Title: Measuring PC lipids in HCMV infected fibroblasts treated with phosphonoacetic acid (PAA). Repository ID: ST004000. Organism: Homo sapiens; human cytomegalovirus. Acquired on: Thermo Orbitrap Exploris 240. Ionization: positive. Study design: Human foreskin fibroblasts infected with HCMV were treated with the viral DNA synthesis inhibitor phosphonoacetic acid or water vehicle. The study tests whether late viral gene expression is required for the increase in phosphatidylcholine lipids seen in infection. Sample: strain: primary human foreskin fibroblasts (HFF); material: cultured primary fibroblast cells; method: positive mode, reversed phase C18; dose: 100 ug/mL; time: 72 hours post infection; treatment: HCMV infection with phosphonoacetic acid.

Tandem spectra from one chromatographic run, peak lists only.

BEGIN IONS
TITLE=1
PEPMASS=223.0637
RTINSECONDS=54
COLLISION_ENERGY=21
223.0633 100
149.0232 31
145.0640 28
END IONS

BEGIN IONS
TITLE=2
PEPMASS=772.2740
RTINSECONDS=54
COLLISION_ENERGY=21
772.2750 28
710.0414 18
709.2925 15
624.3173 15
436.6747 15
251.7410 15
203.0859 100
94.0081 14
END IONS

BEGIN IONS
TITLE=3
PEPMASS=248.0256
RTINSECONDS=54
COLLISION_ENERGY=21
248.0260 100
208.8873 16
174.9728 21
165.1566 15
137.1750 17
END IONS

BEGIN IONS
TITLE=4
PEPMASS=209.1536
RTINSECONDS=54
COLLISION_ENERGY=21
209.1534 100
207.1407 26
149.0230 30
69.9237 21
68.0778 24
END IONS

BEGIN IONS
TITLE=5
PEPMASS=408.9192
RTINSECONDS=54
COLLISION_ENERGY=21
403.1807 82
374.2528 93
369.1775 81
250.8520 100
242.9537 85
181.9480 95
END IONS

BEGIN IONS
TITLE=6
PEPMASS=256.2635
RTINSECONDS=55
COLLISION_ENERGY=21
256.2634 100
233.0018 1
203.0856 7
194.0091 8
141.0083 1
108.0428 1
102.8802 1
100.0217 1
81.0029 1
END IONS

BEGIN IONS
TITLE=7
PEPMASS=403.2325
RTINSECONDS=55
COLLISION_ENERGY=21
348.9203 90
240.2309 98
226.2362 96
220.1432 94
208.9608 99
177.9488 88
176.0193 88
161.1520 83
117.9117 100
END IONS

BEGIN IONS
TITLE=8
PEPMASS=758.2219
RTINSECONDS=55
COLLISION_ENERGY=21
758.2209 100
503.1089 14
429.0894 13
415.0352 12
359.0294 15
355.0703 15
341.0189 7
299.0613 32
285.0085 3
281.0516 8
239.0947 6
225.0429 5
221.0842 7
203.0862 14
149.0450 7
102.8707 2
91.0573 3
END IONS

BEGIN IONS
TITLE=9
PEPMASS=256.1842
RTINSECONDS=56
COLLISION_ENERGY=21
256.1841 100
249.0950 2
194.0093 13
73.0853 1
END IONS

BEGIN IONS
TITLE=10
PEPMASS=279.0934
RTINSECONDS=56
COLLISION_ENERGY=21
279.0935 56
237.8080 9
237.7310 8
167.0341 21
149.0233 100
57.0699 18
END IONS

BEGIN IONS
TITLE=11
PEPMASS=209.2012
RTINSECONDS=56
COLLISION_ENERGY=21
209.2011 100
165.0459 2
63.0464 2
END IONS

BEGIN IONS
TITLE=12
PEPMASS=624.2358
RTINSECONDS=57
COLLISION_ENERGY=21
624.2359 54
559.4411 19
321.9847 18
301.2581 15
295.1036 20
291.0290 16
246.3053 19
239.0955 38
225.0432 19
221.0845 18
203.0859 16
202.0779 100
175.9210 16
120.1157 16
83.9147 15
END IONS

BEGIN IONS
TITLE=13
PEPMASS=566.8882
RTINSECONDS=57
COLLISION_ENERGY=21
376.6952 18
348.2249 18
334.3556 16
327.7815 17
209.1754 21
202.0778 100
136.0943 18
95.9756 17
END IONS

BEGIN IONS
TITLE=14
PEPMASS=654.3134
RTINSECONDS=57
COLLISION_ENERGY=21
437.8167 18
282.9218 15
202.0778 100
151.8381 16
END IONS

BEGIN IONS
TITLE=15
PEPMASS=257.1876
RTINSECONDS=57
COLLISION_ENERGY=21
257.1878 100
229.0907 10
206.0210 10
202.0777 60
128.0302 9
62.0008 10
57.0171 11
END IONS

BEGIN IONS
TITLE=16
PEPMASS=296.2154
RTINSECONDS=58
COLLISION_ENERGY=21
296.2153 100
273.8213 6
223.8001 6
207.1855 47
203.0824 7
202.0777 32
125.1073 21
90.9765 11
END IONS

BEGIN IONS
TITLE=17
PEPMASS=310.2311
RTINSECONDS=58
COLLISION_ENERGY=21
310.2319 89
207.1859 33
202.0775 100
90.8728 17
82.0555 16
END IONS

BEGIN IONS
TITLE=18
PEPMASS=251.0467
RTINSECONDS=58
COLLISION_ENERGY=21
251.0456 86
202.0774 100
192.9009 16
176.1708 17
96.8793 17
END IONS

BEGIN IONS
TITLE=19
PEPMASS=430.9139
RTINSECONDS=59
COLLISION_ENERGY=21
202.0775 100
158.9640 33
98.9842 27
END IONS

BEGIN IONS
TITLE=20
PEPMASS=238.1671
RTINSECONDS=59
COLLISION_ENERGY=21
238.1670 100
202.0777 37
158.0830 6
132.0889 23
131.0855 17
115.9471 6
105.9243 5
68.9670 5
63.9162 6
END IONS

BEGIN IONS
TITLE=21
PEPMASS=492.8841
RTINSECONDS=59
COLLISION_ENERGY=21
492.8820 15
441.9797 8
293.2217 8
158.9638 22
111.9803 7
102.1276 100
56.0280 7
END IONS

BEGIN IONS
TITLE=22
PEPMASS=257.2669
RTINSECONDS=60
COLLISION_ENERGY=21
257.2668 100
102.9369 7
70.0774 7
51.9326 7
END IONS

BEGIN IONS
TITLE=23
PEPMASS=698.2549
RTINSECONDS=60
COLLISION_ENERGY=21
698.2538 84
555.3854 16
505.8345 16
503.1133 16
438.1941 17
435.7213 16
428.9449 18
369.1227 43
299.0625 26
295.1023 40
239.0951 34
225.0433 19
221.0851 26
211.8215 17
203.0853 100
128.9515 17
104.1062 18
89.0290 15
END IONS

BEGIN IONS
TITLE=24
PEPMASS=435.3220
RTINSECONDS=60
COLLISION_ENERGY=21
363.1293 100
311.3141 99
251.2760 95
231.7752 96
212.9535 95
196.1554 96
151.1913 95
END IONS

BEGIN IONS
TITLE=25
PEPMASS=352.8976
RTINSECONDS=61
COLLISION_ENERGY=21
266.0132 100
257.0012 100
159.1168 94
59.9800 90
END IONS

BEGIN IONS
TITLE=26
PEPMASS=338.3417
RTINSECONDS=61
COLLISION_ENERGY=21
338.3416 100
256.2638 13
203.0854 66
61.9402 11
61.0048 12
END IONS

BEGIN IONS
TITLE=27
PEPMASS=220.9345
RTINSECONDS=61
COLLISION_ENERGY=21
203.0854 100
90.9768 29
60.9455 14
59.0854 16
END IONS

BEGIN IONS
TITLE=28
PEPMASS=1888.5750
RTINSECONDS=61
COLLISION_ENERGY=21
1552.7291 87
1185.6316 96
592.5340 93
305.4945 100
276.9173 85
208.0347 88
END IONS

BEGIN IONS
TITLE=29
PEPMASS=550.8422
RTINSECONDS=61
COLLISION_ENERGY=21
474.3918 13
410.8157 14
322.2683 13
237.2196 14
214.1012 12
203.0855 100
158.9639 13
115.0927 13
110.9100 12
85.9895 13
62.0552 12
END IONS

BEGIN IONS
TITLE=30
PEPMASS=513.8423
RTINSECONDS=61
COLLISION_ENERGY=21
480.2893 14
335.3965 16
334.7957 14
203.0856 100
188.0470 13
91.0798 15
END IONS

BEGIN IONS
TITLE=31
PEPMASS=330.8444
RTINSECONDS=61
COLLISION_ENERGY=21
195.3747 70
193.2041 73
130.5587 72
115.4099 63
99.0327 70
96.3292 86
68.1578 73
63.7117 94
50.0365 100
END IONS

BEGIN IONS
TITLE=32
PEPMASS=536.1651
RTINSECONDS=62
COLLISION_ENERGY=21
536.1663 68
361.2176 44
299.0622 100
284.7763 39
231.1607 40
130.1041 44
129.0607 44
115.0695 39
114.0598 40
101.9538 37
92.9005 40
END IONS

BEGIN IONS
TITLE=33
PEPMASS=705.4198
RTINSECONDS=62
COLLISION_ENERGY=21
498.4989 17
340.7895 18
304.0491 16
203.0853 100
END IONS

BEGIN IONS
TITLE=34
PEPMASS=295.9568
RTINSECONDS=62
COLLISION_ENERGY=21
295.9558 19
207.1859 100
125.1074 37
116.8676 13
94.9376 13
90.9766 33
END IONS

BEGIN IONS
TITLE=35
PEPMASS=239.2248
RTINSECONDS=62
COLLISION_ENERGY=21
203.0855 100
192.1312 13
173.8745 14
116.9468 16
113.1243 13
105.1219 13
102.1276 25
END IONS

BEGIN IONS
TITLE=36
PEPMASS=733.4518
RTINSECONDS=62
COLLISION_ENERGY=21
623.7035 100
405.3056 86
79.9598 91
77.0898 89
END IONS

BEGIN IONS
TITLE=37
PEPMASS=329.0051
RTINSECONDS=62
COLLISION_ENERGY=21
197.7687 79
155.8469 84
152.1904 67
84.0573 100
65.0834 83
50.9665 92
END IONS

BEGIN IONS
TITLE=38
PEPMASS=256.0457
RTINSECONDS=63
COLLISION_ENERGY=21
256.0459 100
194.0093 71
70.8820 8
END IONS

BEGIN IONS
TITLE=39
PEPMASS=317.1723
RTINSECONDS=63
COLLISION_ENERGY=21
317.1731 50
310.7534 21
299.1633 25
244.0565 20
102.1278 100
74.0547 19
END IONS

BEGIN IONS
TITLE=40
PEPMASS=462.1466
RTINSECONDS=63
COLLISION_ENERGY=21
415.7419 21
385.7835 23
214.8443 22
203.0853 100
188.1928 20
END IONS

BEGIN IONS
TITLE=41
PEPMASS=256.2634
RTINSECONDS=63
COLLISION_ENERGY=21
256.2634 100
203.0853 7
194.0089 10
END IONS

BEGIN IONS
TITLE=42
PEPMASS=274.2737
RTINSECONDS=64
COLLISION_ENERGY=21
274.2741 100
237.2849 14
203.0859 77
86.9045 15
69.0971 16
55.0306 19
END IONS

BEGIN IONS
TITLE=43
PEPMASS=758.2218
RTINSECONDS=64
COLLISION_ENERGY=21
758.2211 100
503.1088 11
486.9173 3
429.0883 9
415.0363 18
359.0283 15
355.0697 14
341.0193 4
306.6993 3
299.0614 35
281.0512 8
239.0945 7
225.0427 8
223.8793 3
221.0842 7
167.0551 6
166.9021 2
149.0449 7
END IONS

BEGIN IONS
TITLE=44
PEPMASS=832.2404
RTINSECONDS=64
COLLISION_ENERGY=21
832.2399 100
617.2974 5
415.0359 9
385.7430 5
359.0286 7
355.0701 49
342.6972 5
299.0623 18
281.0507 6
239.0958 8
225.0432 7
221.0844 14
216.1009 5
114.0574 5
END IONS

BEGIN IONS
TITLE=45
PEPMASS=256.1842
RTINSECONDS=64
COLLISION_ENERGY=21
256.1842 100
231.8819 2
194.0094 14
138.1366 2
64.0891 2
END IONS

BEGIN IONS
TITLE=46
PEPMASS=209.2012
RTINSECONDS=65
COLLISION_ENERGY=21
209.2012 100
203.0851 15
202.9819 2
192.9944 2
186.8665 2
177.7961 2
149.9335 2
END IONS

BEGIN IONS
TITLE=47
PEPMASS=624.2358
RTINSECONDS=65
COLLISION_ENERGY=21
624.2338 100
609.2165 47
485.3925 40
434.3277 36
369.1228 45
295.1034 67
269.8152 44
239.0936 49
205.8892 40
145.1820 40
122.0405 39
105.0135 37
END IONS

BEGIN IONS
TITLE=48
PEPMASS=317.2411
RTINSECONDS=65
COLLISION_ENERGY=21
203.0849 100
186.0414 17
159.8886 16
111.9375 15
102.1277 42
94.0216 15
60.0168 15
END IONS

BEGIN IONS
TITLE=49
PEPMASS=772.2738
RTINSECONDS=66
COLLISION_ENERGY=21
772.2831 97
435.0352 82
401.6727 95
202.2029 71
184.7755 82
124.9905 86
105.0209 90
102.9122 100
93.9769 76
END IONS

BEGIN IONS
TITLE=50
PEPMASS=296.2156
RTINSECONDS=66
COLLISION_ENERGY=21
296.2155 100
263.9328 6
243.1532 8
207.1854 39
203.0855 39
193.8913 6
125.1073 23
90.9768 18
68.0802 6
END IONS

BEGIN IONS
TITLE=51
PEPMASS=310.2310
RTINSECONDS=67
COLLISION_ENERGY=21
310.2318 100
207.1855 67
169.9886 24
160.8579 25
125.1072 34
95.9592 18
END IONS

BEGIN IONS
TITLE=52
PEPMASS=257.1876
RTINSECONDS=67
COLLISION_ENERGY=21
257.1879 100
202.0656 18
195.0129 14
166.1887 10
133.9615 10
55.0591 10
END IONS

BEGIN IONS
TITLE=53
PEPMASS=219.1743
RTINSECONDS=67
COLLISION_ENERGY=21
219.1742 100
76.9954 5
74.0118 4
END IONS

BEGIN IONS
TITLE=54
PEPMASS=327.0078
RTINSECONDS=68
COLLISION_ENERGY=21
300.2331 16
203.0856 100
179.8518 14
65.9114 16
END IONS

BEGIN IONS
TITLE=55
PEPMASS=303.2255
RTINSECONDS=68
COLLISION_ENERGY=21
202.7912 27
187.9946 25
134.8864 27
102.1277 100
END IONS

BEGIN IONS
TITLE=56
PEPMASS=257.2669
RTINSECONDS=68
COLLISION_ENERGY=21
257.2668 100
252.0688 7
160.8077 6
125.1657 7
97.8820 8
63.0602 6
END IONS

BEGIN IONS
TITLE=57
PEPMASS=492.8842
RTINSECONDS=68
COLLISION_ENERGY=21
492.8845 21
458.7958 7
315.0125 8
256.8974 7
228.1639 8
158.9644 15
102.1277 100
101.9614 8
END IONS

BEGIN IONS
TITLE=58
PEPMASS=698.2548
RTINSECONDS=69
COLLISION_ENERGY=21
698.2567 100
519.5795 17
463.3131 14
369.1223 40
346.0892 16
295.1029 18
281.0521 23
250.8227 16
239.0951 27
221.0839 31
149.0455 17
146.8735 15
76.9862 15
END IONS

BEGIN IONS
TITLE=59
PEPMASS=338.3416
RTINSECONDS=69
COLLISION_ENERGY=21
338.3416 100
249.9369 11
231.0220 12
END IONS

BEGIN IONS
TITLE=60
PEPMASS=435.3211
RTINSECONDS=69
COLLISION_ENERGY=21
271.7751 17
229.8616 16
203.0822 17
202.0778 100
107.1065 15
57.0408 12
55.0696 14
55.0291 16
END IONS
